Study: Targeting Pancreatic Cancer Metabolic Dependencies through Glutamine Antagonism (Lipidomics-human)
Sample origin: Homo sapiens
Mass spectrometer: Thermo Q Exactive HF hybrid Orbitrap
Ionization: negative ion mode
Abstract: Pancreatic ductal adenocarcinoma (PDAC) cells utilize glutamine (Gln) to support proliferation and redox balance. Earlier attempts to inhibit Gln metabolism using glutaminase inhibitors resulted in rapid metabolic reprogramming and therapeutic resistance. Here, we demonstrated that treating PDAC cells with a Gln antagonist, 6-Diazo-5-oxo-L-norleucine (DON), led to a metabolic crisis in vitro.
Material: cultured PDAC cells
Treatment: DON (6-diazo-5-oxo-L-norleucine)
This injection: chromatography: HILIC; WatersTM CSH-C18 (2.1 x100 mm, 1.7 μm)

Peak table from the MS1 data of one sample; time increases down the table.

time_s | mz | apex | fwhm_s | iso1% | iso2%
996 | 90.955 | 6.0e4 | 42 | - | -
996 | 121.458 | 2.2e4 | 11 | - | -
999 | 114.936 | 4.1e4 | 48 | - | -
1000 | 94.996 | 5.7e4 | 18 | - | -
1002 | 126.904 | 2.5e4 | 101 | - | -
1003 | 114.935 | 3.9e4 | 35 | - | -
1006 | 94.996 | 5.4e4 | 18 | - | -
1007 | 121.501 | 2.0e4 | 11 | - | -
1010 | 196.935 | 4.7e4 | 87 | - | -
1010 | 122.966 | 2.2e4 | 83 | - | -
1013 | 121.503 | 2.1e4 | 11 | - | -
1014 | 165.019 | 2.1e4 | 44 | - | -
1017 | 192.919 | 3.1e4 | 83 | - | -
1018 | 162.960 | 2.3e4 | 18 | - | -
1024 | 112.984 | 2.2e4 | 71 | - | -
1025 | 195.905 | 6.4e4 | 193 | - | -
1025 | 117.927 | 5.2e4 | 158 | - | -
1027 | 358.009 | 3.2e4 | 15 | 16 | -
1027 | 379.990 | 2.7e4 | 12 | - | -
1027 | 125.899 | 2.6e4 | 8 | - | -
1027 | 111.008 | 2.6e4 | 19 | - | -
1028 | 240.051 | 1.1e5 | 12 | 7 | -
1028 | 342.043 | 5.0e4 | 12 | 11 | -
1028 | 121.461 | 2.1e4 | 6 | - | -
1028 | 121.504 | 2.1e4 | 14 | - | -
1029 | 216.051 | 3.1e4 | 14 | - | -
1031 | 121.459 | 2.1e4 | 6 | - | -
1032 | 125.899 | 2.6e4 | 19 | - | -
1035 | 152.927 | 2.3e4 | 19 | - | -
1036 | 150.937 | 3.0e4 | 93 | - | -
1039 | 96.976 | 6.0e4 | 65 | - | -
1039 | 332.842 | 2.1e4 | 8 | - | -
1040 | 285.877 | 2.1e4 | 26 | - | -
1042 | 152.926 | 3.0e4 | 189 | - | -
1042 | 192.919 | 2.7e4 | 25 | - | -
1046 | 114.936 | 4.4e4 | 61 | - | -
1047 | 90.986 | 6.0e4 | 17 | - | -
1054 | 90.955 | 5.0e4 | 10 | - | -
1054 | 148.961 | 2.1e4 | 51 | - | -
1056 | 152.926 | 2.3e4 | 13 | - | -
1060 | 114.936 | 3.9e4 | 61 | - | -
1060 | 121.503 | 2.1e4 | 15 | - | -
1061 | 94.996 | 4.5e4 | 14 | - | -
1061 | 125.899 | 2.6e4 | 21 | - | -
1064 | 192.919 | 2.9e4 | 39 | - | -
1065 | 162.959 | 3.0e4 | 90 | - | -
1067 | 121.460 | 2.2e4 | 26 | - | -
1068 | 90.986 | 6.1e4 | 24 | - | -
1068 | 94.996 | 5.4e4 | 37 | - | -
1068 | 90.954 | 4.3e4 | 29 | - | -
1071 | 131.081 | 1.1e5 | 21 | - | -
1071 | 121.457 | 2.1e4 | 12 | - | -
1075 | 122.966 | 2.3e4 | 79 | - | -
1075 | 121.458 | 2.2e4 | 8 | - | -
1081 | 121.460 | 2.1e4 | 6 | - | -
1085 | 125.899 | 3.0e4 | 28 | - | -
1085 | 192.910 | 2.6e4 | 126 | - | -
1086 | 192.919 | 2.5e4 | 25 | - | -
1089 | 162.959 | 3.1e4 | 25 | - | -
1090 | 166.054 | 1.3e5 | 577 | 3 | -
1090 | 114.936 | 3.7e4 | 44 | - | -
1090 | 150.937 | 2.9e4 | 338 | - | -
1090 | 121.503 | 2.0e4 | 11 | - | -
1095 | 94.963 | 4.5e4 | 22 | - | -
1095 | 121.459 | 2.2e4 | 24 | - | -
1097 | 121.502 | 2.2e4 | 8 | - | -
1099 | 90.954 | 5.5e4 | 4 | - | -
1099 | 152.927 | 2.9e4 | 17 | - | -
1099 | 143.914 | 2.1e4 | 105 | - | -
1104 | 162.959 | 3.4e4 | 30 | - | -
1104 | 143.915 | 2.0e4 | 29 | - | -
1106 | 152.917 | 2.3e4 | 42 | - | -
1107 | 121.503 | 2.1e4 | 19 | - | -
1108 | 190.918 | 1.1e5 | 470 | - | -
1110 | 192.919 | 3.2e4 | 64 | - | -
1111 | 121.460 | 2.0e4 | 7 | - | -
1113 | 114.936 | 3.5e4 | 32 | - | -
1115 | 125.899 | 3.0e4 | 53 | - | -
1117 | 90.954 | 5.8e4 | 17 | - | -
1121 | 249.883 | 3.1e4 | 135 | - | -
1124 | 114.936 | 4.0e4 | 21 | - | -
1125 | 90.986 | 6.2e4 | 19 | - | -
1128 | 162.959 | 3.3e4 | 24 | - | -
1129 | 252.892 | 5.0e4 | 121 | - | -
1129 | 282.869 | 2.9e4 | 78 | - | -
1129 | 121.503 | 2.1e4 | 25 | - | -
1129 | 125.899 | 2.0e4 | 8 | - | -
1131 | 94.996 | 5.2e4 | 38 | - | -
1132 | 235.904 | 3.2e4 | 130 | - | -
1132 | 302.865 | 3.1e4 | 94 | - | -
1133 | 232.895 | 7.3e4 | 125 | - | -
1138 | 122.966 | 2.8e4 | 47 | - | -
1142 | 114.936 | 3.8e4 | 32 | - | -
1143 | 162.959 | 3.2e4 | 31 | - | -
1145 | 121.459 | 2.1e4 | 7 | - | -
1150 | 121.458 | 2.1e4 | 8 | - | -
1151 | 90.955 | 6.1e4 | 26 | - | -
1151 | 114.936 | 4.3e4 | 22 | - | -
1153 | 121.503 | 2.2e4 | 7 | - | -
1156 | 121.459 | 2.0e4 | 11 | - | -
1157 | 96.976 | 6.2e4 | 32 | - | -
1158 | 90.954 | 5.5e4 | 13 | - | -
1158 | 173.957 | 2.5e4 | 28 | - | -
1160 | 260.873 | 3.1e4 | 15 | - | -
1163 | 118.941 | 3.9e4 | 33 | - | -
1164 | 125.899 | 3.1e4 | 35 | - | -
1165 | 96.976 | 6.6e4 | 98 | - | -
1165 | 90.986 | 6.2e4 | 17 | - | -
1165 | 94.996 | 5.7e4 | 15 | - | -
1165 | 232.924 | 2.9e4 | 40 | - | -
1165 | 91.036 | 2.1e4 | 53 | - | -
1165 | 146.101 | 2.0e4 | 21 | - | -
1167 | 219.066 | 3.4e4 | 24 | - | -
1167 | 146.965 | 2.4e4 | 53 | - | -
1171 | 150.937 | 2.2e4 | 19 | - | -
1171 | 121.504 | 2.1e4 | 10 | - | -
1172 | 94.963 | 7.7e4 | 26 | - | -
1172 | 90.986 | 5.9e4 | 12 | - | -
1172 | 94.996 | 5.5e4 | 12 | - | -
1174 | 91.005 | 2.1e4 | 44 | - | -
1175 | 128.034 | 4.4e4 | 202 | - | -
1175 | 114.936 | 3.5e4 | 26 | - | -
1177 | 112.985 | 2.1e4 | 82 | - | -
1178 | 121.505 | 2.0e4 | 18 | - | -
1179 | 162.959 | 3.2e4 | 26 | - | -
1179 | 121.461 | 2.1e4 | 14 | - | -
1181 | 157.123 | 2.1e4 | 68 | - | -
1185 | 125.899 | 3.4e4 | 10 | - | -
1185 | 122.967 | 2.0e4 | 28 | - | -
1189 | 121.458 | 2.0e4 | 8 | - | -
1190 | 162.959 | 3.2e4 | 40 | - | -
1190 | 121.462 | 2.0e4 | 11 | - | -
1192 | 192.919 | 2.0e4 | 35 | - | -
1196 | 90.955 | 6.1e4 | 29 | - | -
1197 | 125.899 | 2.9e4 | 25 | - | -
1199 | 114.936 | 4.3e4 | 55 | - | -
1200 | 121.506 | 2.0e4 | 11 | - | -
1203 | 121.507 | 2.0e4 | 8 | - | -
1210 | 121.504 | 2.0e4 | 15 | - | -
1214 | 121.461 | 2.1e4 | 25 | - | -
1215 | 90.986 | 5.0e4 | 4 | - | -
1218 | 90.986 | 6.2e4 | 23 | - | -
1218 | 121.506 | 2.2e4 | 8 | - | -
1221 | 90.954 | 6.1e4 | 10 | - | -
1222 | 94.962 | 4.0e4 | 23 | - | -
1222 | 121.508 | 2.1e4 | 15 | - | -
1224 | 131.081 | 1.3e5 | 19 | 3 | -
1225 | 94.963 | 7.1e4 | 32 | - | -
1225 | 94.996 | 5.7e4 | 27 | - | -
1225 | 114.935 | 3.5e4 | 47 | - | -
1225 | 121.465 | 2.1e4 | 7 | - | -
1226 | 138.092 | 1.1e5 | 19 | - | -
1228 | 146.965 | 2.7e4 | 41 | - | -
1228 | 112.984 | 2.1e4 | 33 | - | -
1230 | 173.957 | 2.2e4 | 29 | - | -
1230 | 239.069 | 2.2e4 | 25 | - | -
1232 | 125.899 | 2.7e4 | 51 | - | -
1233 | 121.464 | 2.2e4 | 18 | - | -
1241 | 114.936 | 3.7e4 | 44 | - | -
1241 | 162.959 | 3.1e4 | 46 | - | -
1244 | 121.508 | 2.2e4 | 25 | - | -
1244 | 121.462 | 2.1e4 | 19 | - | -
1246 | 121.506 | 2.1e4 | 7 | - | -
1246 | 121.461 | 2.1e4 | 12 | - | -
1248 | 192.919 | 2.1e4 | 57 | - | -
1250 | 114.936 | 4.4e4 | 43 | - | -
1250 | 150.937 | 2.7e4 | 17 | - | -
1251 | 162.959 | 3.5e4 | 14 | - | -
1254 | 282.869 | 2.6e4 | 135 | - | -
1257 | 121.463 | 2.1e4 | 8 | - | -
1258 | 90.985 | 4.9e4 | 15 | - | -
1258 | 112.984 | 2.1e4 | 66 | - | -
1262 | 90.986 | 6.1e4 | 40 | - | -
1262 | 94.996 | 5.3e4 | 40 | - | -
1264 | 162.959 | 3.0e4 | 17 | - | -
1264 | 125.899 | 2.7e4 | 14 | - | -
1264 | 121.505 | 2.1e4 | 19 | - | -
1265 | 121.460 | 2.0e4 | 6 | - | -
1269 | 121.461 | 2.1e4 | 11 | - | -
1270 | 90.954 | 5.1e4 | 22 | - | -
1272 | 91.005 | 2.0e4 | 19 | - | -
1273 | 238.907 | 2.8e4 | 456 | 13 | -
1275 | 90.986 | 5.6e4 | 11 | - | -
1275 | 94.996 | 4.8e4 | 7 | - | -
1276 | 162.959 | 3.8e4 | 22 | - | -
1280 | 121.505 | 2.2e4 | 6 | - | -
1283 | 94.963 | 6.9e4 | 26 | - | -
1283 | 90.986 | 6.2e4 | 26 | - | -
1284 | 114.937 | 4.7e4 | 17 | - | -
1284 | 130.086 | 3.9e4 | 115 | - | -
1284 | 121.459 | 2.1e4 | 15 | - | -
1284 | 121.502 | 2.1e4 | 7 | - | -
1286 | 90.955 | 6.1e4 | 48 | - | -
1286 | 91.005 | 2.0e4 | 32 | - | -
1289 | 91.037 | 2.1e4 | 26 | - | -
1291 | 114.936 | 3.9e4 | 14 | - | -
1291 | 162.959 | 2.6e4 | 7 | - | -
1293 | 296.882 | 6.4e4 | 267 | - | -
1293 | 121.502 | 2.2e4 | 14 | - | -
1294 | 118.941 | 2.1e4 | 69 | - | -
1297 | 125.899 | 2.2e4 | 36 | - | -
1297 | 121.458 | 2.1e4 | 10 | - | -
1298 | 114.935 | 4.6e4 | 43 | - | -
1302 | 94.996 | 5.3e4 | 17 | - | -
1302 | 121.503 | 2.1e4 | 24 | - | -
1305 | 90.986 | 6.4e4 | 11 | - | -
1305 | 204.931 | 3.7e4 | 248 | - | -
1305 | 121.503 | 2.2e4 | 12 | - | -
1307 | 154.946 | 8.4e4 | 68 | - | -
1307 | 249.883 | 3.6e4 | 161 | - | -
1308 | 90.954 | 5.9e4 | 15 | - | -
1308 | 114.937 | 4.8e4 | 37 | - | -
1308 | 162.959 | 4.1e4 | 32 | - | -
1311 | 157.123 | 2.2e4 | 78 | - | -
1312 | 94.963 | 7.2e4 | 8 | - | -
1312 | 90.986 | 4.8e4 | 6 | - | -
1312 | 125.899 | 3.1e4 | 20 | - | -
1314 | 121.459 | 2.1e4 | 19 | - | -
1316 | 322.861 | 3.6e4 | 284 | - | -
1318 | 121.460 | 2.0e4 | 31 | - | -
1319 | 78.958 | 9.3e4 | 53 | - | -
1319 | 90.986 | 6.1e4 | 8 | - | -
1319 | 91.036 | 2.1e4 | 14 | - | -
1322 | 90.954 | 6.1e4 | 21 | - | -
1323 | 90.986 | 6.1e4 | 17 | - | -
1325 | 96.976 | 5.8e4 | 128 | - | -
1327 | 121.504 | 2.1e4 | 12 | - | -
1329 | 118.941 | 2.2e4 | 44 | - | -
1330 | 125.899 | 2.4e4 | 15 | - | -
1333 | 121.460 | 2.2e4 | 22 | - | -
1334 | 121.505 | 2.0e4 | 12 | - | -
1338 | 256.890 | 1.4e5 | 251 | - | -
1338 | 162.959 | 4.4e4 | 55 | - | -
1340 | 121.461 | 2.2e4 | 7 | - | -
1341 | 302.865 | 3.2e4 | 180 | - | -
1343 | 94.963 | 5.0e4 | 17 | - | -
1343 | 114.936 | 3.6e4 | 8 | - | -
1343 | 121.463 | 2.0e4 | 7 | - | -
1344 | 232.895 | 8.8e4 | 202 | - | -
1344 | 90.954 | 5.7e4 | 11 | - | -
1344 | 121.506 | 2.1e4 | 14 | - | -
1345 | 94.996 | 5.0e4 | 22 | - | -
1345 | 121.459 | 2.0e4 | 7 | - | -
1351 | 90.955 | 6.0e4 | 17 | - | -
1351 | 91.005 | 2.0e4 | 64 | - | -
1352 | 195.905 | 2.5e4 | 75 | - | -
1352 | 335.851 | 2.2e4 | 190 | - | -
1355 | 230.911 | 2.2e4 | 195 | - | -
1359 | 116.933 | 5.6e4 | 367 | - | -
1359 | 328.924 | 2.0e4 | 189 | 14 | -
1360 | 114.937 | 4.8e4 | 21 | - | -
1360 | 285.878 | 2.3e4 | 21 | - | -
1360 | 306.076 | 2.0e4 | 119 | - | -
1368 | 91.006 | 2.0e4 | 26 | - | -
1372 | 90.986 | 6.3e4 | 24 | - | -
1372 | 94.996 | 5.0e4 | 21 | - | -
1373 | 90.954 | 6.0e4 | 7 | - | -
1375 | 120.971 | 4.0e4 | 86 | - | -
1376 | 78.958 | 8.3e4 | 115 | - | -
1376 | 154.946 | 6.9e4 | 31 | - | -
1376 | 114.936 | 4.6e4 | 7 | - | -
1377 | 121.461 | 2.1e4 | 21 | - | -
1380 | 154.946 | 6.8e4 | 64 | - | -
1380 | 125.899 | 3.7e4 | 44 | - | -
1380 | 250.947 | 2.2e4 | 172 | - | -
1386 | 121.507 | 2.1e4 | 6 | - | -
1386 | 91.037 | 2.0e4 | 24 | - | -
1386 | 121.463 | 2.0e4 | 10 | - | -
1390 | 172.970 | 2.4e4 | 57 | - | -
1393 | 125.899 | 2.8e4 | 11 | - | -
1394 | 121.460 | 2.1e4 | 19 | - | -
1395 | 96.926 | 2.7e4 | 297 | - | -
1395 | 121.505 | 2.2e4 | 22 | - | -
1397 | 114.936 | 4.6e4 | 11 | - | -
1401 | 252.892 | 5.8e4 | 222 | - | -
1401 | 146.965 | 2.6e4 | 43 | - | -
1401 | 121.503 | 2.1e4 | 17 | - | -
1402 | 90.954 | 6.2e4 | 18 | - | -
1402 | 154.959 | 2.3e4 | 90 | - | -
1405 | 191.019 | 3.7e4 | 83 | - | -
1405 | 154.958 | 2.5e4 | 149 | - | -
1407 | 172.970 | 2.3e4 | 14 | - | -
1408 | 121.459 | 2.0e4 | 17 | - | -
1412 | 90.986 | 5.9e4 | 23 | - | -
1413 | 94.996 | 5.1e4 | 21 | - | -
1415 | 121.504 | 2.1e4 | 17 | - | -
1416 | 172.970 | 2.4e4 | 15 | - | -
1418 | 94.963 | 5.0e4 | 26 | - | -
1420 | 114.936 | 4.4e4 | 26 | - | -
1420 | 362.854 | 2.9e4 | 126 | - | -
1420 | 121.458 | 2.1e4 | 10 | - | -
1423 | 91.006 | 2.2e4 | 36 | - | -
1424 | 172.969 | 2.2e4 | 22 | - | -
1426 | 285.877 | 4.0e4 | 122 | - | -
1431 | 156.907 | 6.6e4 | 28 | - | -
1431 | 125.899 | 3.2e4 | 14 | - | -
1433 | 90.954 | 5.6e4 | 17 | - | -
1433 | 338.859 | 3.3e4 | 54 | - | -
1433 | 388.833 | 2.8e4 | 82 | - | -
1433 | 428.825 | 2.2e4 | 72 | - | -
1433 | 121.459 | 2.2e4 | 11 | - | -
1437 | 128.034 | 3.0e4 | 98 | - | -
1440 | 94.963 | 6.8e4 | 22 | - | -
1440 | 90.986 | 5.7e4 | 14 | - | -
1440 | 94.997 | 5.2e4 | 14 | - | -
1440 | 91.037 | 2.2e4 | 24 | - | -
1444 | 235.904 | 1.1e5 | 65 | - | -
1444 | 94.963 | 5.6e4 | 25 | - | -
1445 | 90.955 | 5.5e4 | 6 | - | -
1445 | 164.939 | 4.3e4 | 28 | - | -
1445 | 305.874 | 4.0e4 | 64 | - | -
1445 | 358.855 | 2.1e4 | 47 | - | -
1448 | 114.937 | 4.8e4 | 14 | - | -
1452 | 154.946 | 5.3e4 | 32 | - | -
1452 | 125.899 | 3.0e4 | 24 | - | -
1452 | 121.502 | 2.0e4 | 14 | - | -
1456 | 146.965 | 1.2e5 | 42 | - | -
1456 | 255.900 | 9.7e4 | 53 | 6 | -
1458 | 288.886 | 1.0e5 | 51 | 5 | -
1458 | 308.882 | 7.5e4 | 42 | - | -
1458 | 195.905 | 2.6e4 | 21 | - | -
1458 | 411.837 | 2.2e4 | 40 | - | -
1462 | 361.864 | 5.4e4 | 22 | - | -
1462 | 114.936 | 4.1e4 | 14 | - | -
1465 | 341.868 | 5.7e4 | 37 | - | -
1465 | 414.846 | 3.4e4 | 16 | - | -
1465 | 447.832 | 2.5e4 | 16 | - | -
1466 | 123.901 | 1.2e5 | 453 | - | -
1466 | 107.933 | 6.9e4 | 499 | - | -
1466 | 90.986 | 5.6e4 | 17 | - | -
1466 | 96.976 | 5.5e4 | 112 | - | -
1466 | 467.827 | 2.4e4 | 17 | - | -
1468 | 93.000 | 5.4e4 | 346 | - | -
1468 | 500.814 | 5.4e4 | 19 | 9 | -
1468 | 172.970 | 2.1e4 | 38 | - | -
1469 | 120.971 | 1.1e5 | 55 | - | -
1469 | 144.974 | 6.2e4 | 7 | - | -
1469 | 96.987 | 3.8e4 | 6 | - | -
1471 | 90.986 | 4.4e4 | 6 | - | -
1471 | 156.907 | 3.6e4 | 29 | - | -
1472 | 162.923 | 6.3e4 | 6 | - | -
1474 | 576.800 | 2.5e4 | 17 | - | -
1475 | 125.899 | 4.7e4 | 16 | - | -
1475 | 90.986 | 4.1e4 | 11 | - | -
1475 | 91.005 | 2.4e4 | 7 | - | -
1475 | 112.984 | 2.4e4 | 84 | - | -
1475 | 662.767 | 2.1e4 | 15 | - | -
1477 | 140.946 | 3.5e4 | 7 | - | -
1477 | 169.098 | 2.1e4 | 22 | - | -
1478 | 91.036 | 3.0e4 | 55 | - | -
1479 | 77.737 | 7.9e4 | 5 | - | -
1479 | 486.095 | 2.2e4 | 7 | - | -
1479 | 185.975 | 2.2e4 | 6 | - | -
1481 | 77.759 | 7.9e4 | 7 | - | -
1481 | 77.771 | 6.5e4 | 10 | - | -
1481 | 118.941 | 4.2e4 | 32 | - | -
1481 | 220.901 | 3.7e4 | 30 | - | -
1481 | 77.764 | 3.3e4 | 32 | - | -
1481 | 204.912 | 2.9e4 | 20 | - | -
1482 | 166.918 | 3.2e4 | 30 | - | -
1482 | 102.989 | 2.5e4 | 7 | - | -
1483 | 100.966 | 9.7e4 | 32 | - | -
1483 | 94.962 | 6.4e4 | 14 | - | -
1483 | 140.946 | 6.1e4 | 30 | - | -
1483 | 77.769 | 3.2e4 | 17 | - | -
1483 | 91.005 | 3.2e4 | 25 | - | -
1483 | 77.747 | 3.1e4 | 10 | - | -
1483 | 230.946 | 3.0e4 | 19 | - | -
1483 | 121.454 | 2.2e4 | 9 | - | -
1485 | 121.504 | 1.3e5 | 7 | - | -
1485 | 368.870 | 1.1e5 | 27 | - | -
1485 | 121.526 | 9.6e4 | 10 | - | -
1485 | 238.912 | 9.1e4 | 27 | - | -
1485 | 632.788 | 7.0e4 | 13 | - | -
1485 | 158.933 | 3.9e4 | 27 | - | -
1485 | 606.778 | 2.5e4 | 23 | - | -
1485 | 215.967 | 2.5e4 | 25 | - | -
1485 | 77.715 | 2.3e4 | 8 | - | -
1486 | 500.814 | 6.9e4 | 22 | - | -
1486 | 166.995 | 6.0e4 | 28 | - | -
1486 | 162.984 | 5.3e4 | 16 | - | -
1486 | 77.753 | 4.4e4 | 9 | - | -
1486 | 121.514 | 4.2e4 | 11 | - | -
1486 | 121.415 | 3.8e4 | 16 | - | -
1486 | 485.744 | 3.7e4 | 11 | - | -
1486 | 402.882 | 3.2e4 | 19 | - | -
1486 | 77.741 | 2.9e4 | 23 | - | -
1486 | 416.841 | 2.9e4 | 25 | - | -
1486 | 286.873 | 2.8e4 | 25 | - | -
1486 | 112.050 | 2.5e4 | 31 | - | -
1486 | 77.751 | 2.4e4 | 19 | - | -
1486 | 844.721 | 2.4e4 | 13 | - | -
1486 | 77.781 | 2.2e4 | 11 | - | -
1486 | 163.414 | 2.0e4 | 24 | - | -
1488 | 82.973 | 1.4e5 | 15 | - | -
1488 | 77.770 | 1.3e5 | 9 | - | -
1488 | 77.736 | 1.3e5 | 6 | - | -
1488 | 121.481 | 1.2e5 | 10 | - | -
1488 | 121.524 | 1.0e5 | 9 | - | -
1488 | 121.458 | 8.7e4 | 11 | - | -
